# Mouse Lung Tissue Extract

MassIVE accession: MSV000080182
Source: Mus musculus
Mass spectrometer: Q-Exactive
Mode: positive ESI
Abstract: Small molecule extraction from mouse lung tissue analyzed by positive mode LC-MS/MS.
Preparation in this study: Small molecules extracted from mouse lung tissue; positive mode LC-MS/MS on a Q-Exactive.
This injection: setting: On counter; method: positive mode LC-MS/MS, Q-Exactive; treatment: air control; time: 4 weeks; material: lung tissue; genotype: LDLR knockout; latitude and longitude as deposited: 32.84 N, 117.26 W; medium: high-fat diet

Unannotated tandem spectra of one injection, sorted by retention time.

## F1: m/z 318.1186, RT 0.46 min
FAINT (below 5%) at m/z 183.085 138.050 123.044.
INTENSE (above 20% of base peak) at m/z 137.046 182.081 165.055 136.076.

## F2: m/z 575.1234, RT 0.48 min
MODERATE (5-20%) at m/z 175.002 308.046 174.039 306.080 309.042.
INTENSE (above 20% of base peak) at m/z 307.043.

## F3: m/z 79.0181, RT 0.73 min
INTENSE (above 20% of base peak) at m/z 56.965 76.515 67.510.

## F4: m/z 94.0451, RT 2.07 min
MODERATE (5-20%) at m/z 72.028 71.073 81.033 56.965 67.055 57.058 84.016.
INTENSE (above 20% of base peak) at m/z 71.029 80.034.

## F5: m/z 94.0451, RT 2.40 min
FAINT (below 5%) at m/z 84.016.
MODERATE (5-20%) at m/z 72.028 81.033 56.965 67.055.
INTENSE (above 20% of base peak) at m/z 71.029 80.034.

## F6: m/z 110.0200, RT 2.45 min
MODERATE (5-20%) at m/z 97.010 88.004 88.023 56.965.
INTENSE (above 20% of base peak) at m/z 87.004 96.009.

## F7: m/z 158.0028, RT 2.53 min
FAINT (below 5%) at m/z 125.961 90.948 72.937.
MODERATE (5-20%) at m/z 55.935 146.961 128.951 135.945 153.956 113.964 131.974.
INTENSE (above 20% of base peak) at m/z 125.003 97.008 106.992.

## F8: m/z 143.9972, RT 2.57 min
MODERATE (5-20%) at m/z 102.970 120.981 71.049 127.039 97.008 62.929 120.024.
INTENSE (above 20% of base peak) at m/z 122.019 121.966 99.044 84.960 100.112.

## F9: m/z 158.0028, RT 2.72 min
FAINT (below 5%) at m/z 78.997 90.948 72.937.
MODERATE (5-20%) at m/z 146.961 55.935 128.951 135.946 153.956 131.974 113.964 125.961.
INTENSE (above 20% of base peak) at m/z 125.003 97.008 106.992.

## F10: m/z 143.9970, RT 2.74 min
FAINT (below 5%) at m/z 81.034 120.024.
MODERATE (5-20%) at m/z 102.970 71.049 120.981 127.039 97.008 62.929.
INTENSE (above 20% of base peak) at m/z 122.019 99.044 121.966 84.960 100.112.

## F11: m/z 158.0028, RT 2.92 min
FAINT (below 5%) at m/z 90.948.
MODERATE (5-20%) at m/z 146.963 55.935 128.951 153.956 113.964 135.945 131.974 125.961.
INTENSE (above 20% of base peak) at m/z 125.003 97.008 106.992.

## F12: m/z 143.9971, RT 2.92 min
FAINT (below 5%) at m/z 81.034.
MODERATE (5-20%) at m/z 102.970 120.981 71.049 127.039 97.008 62.929 120.024.
INTENSE (above 20% of base peak) at m/z 122.019 121.966 99.044 84.960 100.112.

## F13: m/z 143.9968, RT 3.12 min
FAINT (below 5%) at m/z 85.028 81.034 120.024.
MODERATE (5-20%) at m/z 102.970 71.049 127.039 120.981 62.929 97.007.
INTENSE (above 20% of base peak) at m/z 122.019 121.966 99.044 84.960 100.112.

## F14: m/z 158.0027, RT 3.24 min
FAINT (below 5%) at m/z 72.938.
MODERATE (5-20%) at m/z 128.951 55.935 135.946 153.956 131.974 125.961 90.948 113.964.
INTENSE (above 20% of base peak) at m/z 125.003 97.008 106.992 146.961.

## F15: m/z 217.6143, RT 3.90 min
MODERATE (5-20%) at m/z 130.033 183.119 83.086 73.932 135.056 56.966 56.061 80.997.
INTENSE (above 20% of base peak) at m/z 172.955 190.965 203.145.

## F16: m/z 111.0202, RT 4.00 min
MODERATE (5-20%) at m/z 96.009 106.015 107.013 56.965.
INTENSE (above 20% of base peak) at m/z 97.010 88.004 87.004 98.007 89.002.

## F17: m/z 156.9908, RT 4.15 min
FAINT (below 5%) at m/z 135.971 90.948 125.962.
MODERATE (5-20%) at m/z 146.961 74.938 102.091 55.935 128.952 92.949 117.960 153.957.
INTENSE (above 20% of base peak) at m/z 125.003 115.964 97.008 133.975 106.992.

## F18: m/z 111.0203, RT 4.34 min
MODERATE (5-20%) at m/z 106.015 96.009 107.013.
INTENSE (above 20% of base peak) at m/z 97.010 88.004 98.007 89.002 87.004.

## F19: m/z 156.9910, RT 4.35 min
FAINT (below 5%) at m/z 110.960 110.073.
MODERATE (5-20%) at m/z 146.961 55.935 92.949 117.961 128.952 153.958 135.972 135.947 90.948 74.932 125.962.
INTENSE (above 20% of base peak) at m/z 125.003 115.964 133.975 97.007 106.992 74.938.

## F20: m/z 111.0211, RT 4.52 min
FAINT (below 5%) at m/z 56.965.
MODERATE (5-20%) at m/z 106.015 96.009 107.012.
INTENSE (above 20% of base peak) at m/z 97.010 88.004 98.007 87.004 89.002.

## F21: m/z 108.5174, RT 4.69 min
MODERATE (5-20%) at m/z 86.006.
INTENSE (above 20% of base peak) at m/z 87.004 96.009.

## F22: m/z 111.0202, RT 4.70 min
MODERATE (5-20%) at m/z 106.015 96.009 107.013.
INTENSE (above 20% of base peak) at m/z 97.010 88.004 98.007 89.002 87.004.

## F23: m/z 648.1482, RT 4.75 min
FAINT (below 5%) at m/z 86.097 634.138 70.066 560.106 543.149 483.133.
MODERATE (5-20%) at m/z 590.138 542.137 556.155 557.171 633.138 617.185.
INTENSE (above 20% of base peak) at m/z 648.148 615.168 589.136 616.172.

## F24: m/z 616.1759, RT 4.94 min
FAINT (below 5%) at m/z 499.153 559.168.
MODERATE (5-20%) at m/z 498.150.
INTENSE (above 20% of base peak) at m/z 616.176 557.163 558.166.

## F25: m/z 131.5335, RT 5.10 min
FAINT (below 5%) at m/z 107.013.
MODERATE (5-20%) at m/z 87.004 117.960 106.015 116.972.
INTENSE (above 20% of base peak) at m/z 97.010 88.004 98.007 89.002 115.964 86.096.

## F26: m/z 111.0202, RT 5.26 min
MODERATE (5-20%) at m/z 87.004 106.015.
INTENSE (above 20% of base peak) at m/z 97.009 88.004 98.007 89.002.

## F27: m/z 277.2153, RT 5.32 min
MODERATE (5-20%) at m/z 147.117 55.055 180.146 57.070 97.101 95.049 163.112 159.117 81.033 131.086 259.205 136.120 145.101 83.049.
INTENSE (above 20% of base peak) at m/z 93.070 135.117 81.070 121.101 179.143 107.086 95.085 71.086 67.055 79.054 99.080 109.101 149.132 235.169 105.070 91.054 69.070 151.112 133.101 119.086 161.132 83.086.

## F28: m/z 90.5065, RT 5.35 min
FAINT (below 5%) at m/z 72.081 84.946 72.937.
MODERATE (5-20%) at m/z 59.931 87.004 56.965 52.019.
INTENSE (above 20% of base peak) at m/z 88.004 89.002 57.935.

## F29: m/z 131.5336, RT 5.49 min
MODERATE (5-20%) at m/z 87.004 86.096 117.960 106.015 116.972.
INTENSE (above 20% of base peak) at m/z 97.010 88.004 89.002 98.007 115.964.

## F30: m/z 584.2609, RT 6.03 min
FAINT (below 5%) at m/z 271.107 297.122.
MODERATE (5-20%) at m/z 584.262 287.134 227.118.
INTENSE (above 20% of base peak) at m/z 299.138 286.130 300.142.

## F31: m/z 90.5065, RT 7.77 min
FAINT (below 5%) at m/z 72.937 84.946.
MODERATE (5-20%) at m/z 57.935 87.004 59.931.
INTENSE (above 20% of base peak) at m/z 88.004 89.002.

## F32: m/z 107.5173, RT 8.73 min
MODERATE (5-20%) at m/z 97.009 85.007.
INTENSE (above 20% of base peak) at m/z 86.006 67.935 95.012.

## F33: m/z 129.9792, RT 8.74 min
MODERATE (5-20%) at m/z 90.903 98.007 89.002 107.950 71.930 88.022 115.964 89.940.
INTENSE (above 20% of base peak) at m/z 72.937 122.019 90.948 86.096 113.964 99.004 97.009 108.958 125.961 88.004.

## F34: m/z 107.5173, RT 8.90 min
FAINT (below 5%) at m/z 72.937.
MODERATE (5-20%) at m/z 97.009 85.007.
INTENSE (above 20% of base peak) at m/z 86.006 95.012 67.935.
